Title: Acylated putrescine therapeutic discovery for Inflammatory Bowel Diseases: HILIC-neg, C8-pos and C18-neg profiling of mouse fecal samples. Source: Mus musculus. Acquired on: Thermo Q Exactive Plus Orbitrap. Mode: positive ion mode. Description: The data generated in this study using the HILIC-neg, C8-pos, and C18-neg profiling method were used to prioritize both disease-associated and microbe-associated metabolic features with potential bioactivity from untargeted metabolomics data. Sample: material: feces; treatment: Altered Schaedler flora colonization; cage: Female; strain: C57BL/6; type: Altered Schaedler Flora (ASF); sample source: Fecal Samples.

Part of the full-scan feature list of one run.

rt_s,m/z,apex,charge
286,1035.610,4.8e5,1
286,506.326,4.7e5,-
286,585.398,4.1e5,-
286,333.169,3.2e5,-
286,1013.598,2.7e5,-
286,549.242,2.6e5,-
286,395.221,2.3e5,-
286,556.441,1.2e6,-
286,689.961,5.7e5,1
286,311.258,5.3e5,-
286,288.922,3.4e5,-
286,237.221,3.0e5,-
286,302.937,2.7e5,-
286,513.418,4.7e5,-
286,560.339,2.8e5,-
287,363.196,4.7e5,1
287,329.268,1.2e6,-
287,385.178,3.1e5,-
287,593.925,6.8e5,-
287,312.362,4.9e5,-
287,616.440,3.7e5,-
287,712.977,2.8e5,2
287,220.934,2.2e5,-
287,659.462,6.6e5,2
288,637.951,7.1e5,1
288,399.358,5.0e5,1
288,387.287,2.2e5,-
288,593.423,9.8e5,-
288,365.305,4.0e5,-
288,711.975,5.8e5,-
289,571.411,7.3e5,2
289,594.426,2.9e5,2
289,481.328,2.5e5,-
289,485.260,2.3e5,-
289,615.437,1.0e6,2
289,637.449,9.3e5,1
289,237.075,8.6e5,1
289,712.476,4.4e5,-
289,238.067,4.0e5,-
289,549.397,2.6e5,-
289,681.977,2.6e5,-
290,617.387,7.6e5,1
290,358.331,7.1e5,1
290,296.219,7.1e5,-
290,527.384,3.1e5,-
291,449.154,4.3e5,-
291,335.294,3.6e5,1
291,383.363,3.2e5,1
291,402.215,2.2e5,-
291,390.277,3.0e5,-
292,410.374,9.4e5,1
292,607.421,3.4e5,-
292,586.309,4.3e5,1
292,733.988,2.6e5,2
292,695.470,2.2e5,-
292,673.457,2.2e5,2
292,282.203,2.2e5,-
292,580.292,2.5e5,1
292,534.295,2.3e5,1
293,454.292,1.4e6,1
293,501.354,5.3e5,-
293,314.341,8.7e5,1
293,674.486,2.2e5,-
294,452.373,2.9e5,-
294,457.328,1.2e6,1
294,408.344,8.1e5,1
294,285.221,4.1e5,1
294,350.303,3.2e5,1
294,629.433,3.1e5,1
294,443.350,3.1e5,-
294,417.336,3.0e5,-
294,328.321,2.7e5,-
295,718.983,5.8e5,-
295,585.408,3.0e5,2
295,280.263,5.7e5,1
295,369.383,2.6e5,1
295,419.236,2.2e5,-
296,403.262,1.1e6,1
296,719.484,4.4e5,-
297,374.362,5.1e5,1
297,242.211,6.0e5,-
297,392.313,4.6e5,-
297,693.527,3.3e5,1
297,741.998,2.9e5,-
297,387.228,2.5e5,-
297,645.460,2.4e5,2
297,589.226,2.3e5,-
297,381.280,4.0e5,-
297,575.211,4.0e5,1
297,494.350,2.4e5,-
298,421.272,1.3e6,-
298,421.335,1.1e6,1
298,748.588,9.7e5,1
298,334.294,7.8e5,-
298,411.326,7.7e5,-
298,507.224,7.5e5,1
298,504.315,7.4e5,1
298,265.252,7.3e5,1
298,688.482,6.2e5,2
298,509.270,5.4e5,1
298,453.252,5.2e5,1
298,696.557,3.6e5,1
298,701.513,3.4e5,-
298,568.366,3.3e5,-
298,403.304,2.8e5,-
298,384.346,2.7e5,-
298,465.000,2.6e5,3
298,717.547,2.3e5,1
298,425.287,2.2e5,-
298,439.236,1.2e6,1
298,445.253,7.8e5,1
298,420.311,4.3e5,1
298,741.497,4.0e5,-
298,438.394,2.8e5,-
298,403.283,2.6e5,1
298,425.265,7.6e5,1
298,521.239,3.5e5,1
298,420.276,3.2e5,-
298,793.512,2.3e5,1
298,387.365,2.2e5,-
298,644.958,6.2e5,-
298,416.317,4.1e5,-
298,710.496,4.0e5,2
298,774.602,3.7e5,-
299,422.275,3.3e5,-
299,666.470,7.9e5,2
299,755.501,3.6e5,-
299,412.390,3.6e5,1
299,395.237,2.9e5,1
299,319.299,2.8e5,-
299,396.310,7.2e5,-
299,740.995,6.0e5,-
299,287.237,3.4e5,-
299,400.377,2.6e5,-
299,622.444,9.5e5,2
299,644.457,8.2e5,-
299,600.431,5.8e5,2
299,377.323,5.3e5,-
299,462.297,2.8e5,-
299,435.346,2.5e5,-
299,426.338,2.3e5,-
299,763.510,2.2e5,-
300,556.405,2.2e5,-
300,350.326,8.8e5,1
300,439.382,5.2e5,-
301,417.278,3.9e5,-
301,763.008,3.1e5,-
301,658.509,4.3e5,1
302,614.483,7.8e5,1
302,322.271,4.0e5,1
302,385.378,3.7e5,-
302,702.535,2.6e5,1
302,570.457,8.7e5,1
302,459.344,7.7e5,-
302,437.362,6.4e5,1
302,328.266,8.3e5,-
302,289.273,4.6e5,-
302,368.259,4.1e5,-
303,526.431,1.2e6,1
303,343.284,2.6e5,1
303,480.308,6.6e5,1
303,333.299,5.8e5,-
303,636.441,3.0e5,2
303,460.348,2.3e5,-
303,658.454,2.3e5,1
303,348.274,2.3e5,-
303,346.277,6.0e5,-
303,371.101,3.4e5,1
303,365.266,3.1e5,-
303,617.385,2.7e5,1
303,595.403,2.2e5,1
303,725.521,2.2e5,2
304,323.195,9.7e5,1
304,385.166,6.0e5,1
304,301.213,1.3e6,1
304,317.178,9.6e5,1
304,279.231,3.4e5,1
304,453.153,2.6e5,-
304,379.320,2.4e5,1
304,391.183,2.3e5,-
304,238.067,3.2e5,1
305,469.346,1.3e6,1
305,511.519,1.1e6,1
305,294.219,3.3e5,-
305,748.505,3.1e5,2
305,320.258,2.5e5,-
305,614.429,2.4e5,2
305,257.261,2.3e5,-
305,681.494,2.2e5,2
305,391.320,7.5e5,1
305,287.305,6.3e5,1
305,368.315,2.5e5,1
305,428.373,1.3e6,1
305,491.327,1.0e6,1
305,533.501,6.9e5,1
305,354.336,9.6e5,-
305,748.004,4.0e5,-
305,413.303,3.0e5,1
307,449.154,3.3e5,-
307,608.522,7.9e5,1
